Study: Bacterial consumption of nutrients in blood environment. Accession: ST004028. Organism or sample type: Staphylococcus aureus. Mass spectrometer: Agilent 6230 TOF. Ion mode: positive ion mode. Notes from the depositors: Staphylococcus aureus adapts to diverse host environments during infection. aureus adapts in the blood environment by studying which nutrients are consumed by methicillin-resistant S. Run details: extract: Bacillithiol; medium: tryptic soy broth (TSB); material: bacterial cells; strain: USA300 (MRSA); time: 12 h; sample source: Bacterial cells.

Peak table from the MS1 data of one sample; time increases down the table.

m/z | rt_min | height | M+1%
484.442 | 4.80 | 3.1e4 | 33
549.085 | 4.80 | 3.0e4 | 20
180.020 | 4.80 | 2.9e4 | -
473.324 | 4.80 | 1.1e4 | -
494.280 | 4.80 | 1.1e4 | -
146.982 | 4.80 | 1.1e4 | -
359.989 | 4.80 | 7.3e3 | -
245.133 | 4.80 | 6.6e3 | -
364.190 | 4.80 | 6.1e3 | -
305.165 | 4.82 | 3.3e4 | -
343.274 | 4.82 | 1.5e4 | -
318.245 | 4.82 | 7.0e3 | -
456.076 | 4.82 | 7.0e3 | -
428.378 | 4.82 | 6.1e3 | -
330.343 | 4.84 | 2.2e4 | 25
341.266 | 4.84 | 1.5e4 | -
187.095 | 4.84 | 5.6e3 | -
312.116 | 4.85 | 3.4e4 | 23
250.184 | 4.85 | 7.4e3 | -
386.301 | 4.85 | 7.0e3 | -
413.381 | 4.85 | 5.5e3 | -
173.081 | 4.87 | 2.9e4 | -
349.187 | 4.87 | 2.4e4 | -
402.364 | 4.87 | 1.8e4 | 28
242.135 | 4.87 | 9.6e3 | -
258.285 | 4.87 | 9.3e3 | -
215.131 | 4.87 | 8.6e3 | -
199.133 | 4.87 | 8.1e3 | -
316.327 | 4.87 | 7.4e3 | -
371.320 | 4.87 | 6.2e3 | -
129.047 | 4.87 | 5.5e3 | -
536.292 | 4.89 | 9.7e3 | -
356.291 | 4.89 | 9.2e3 | -
355.235 | 4.89 | 8.3e3 | -
429.170 | 4.90 | 1.2e4 | -
413.328 | 4.90 | 1.1e4 | -
244.269 | 4.90 | 8.0e3 | -
384.352 | 4.90 | 6.3e3 | -
208.092 | 4.90 | 6.1e3 | -
532.293 | 4.90 | 5.9e3 | -
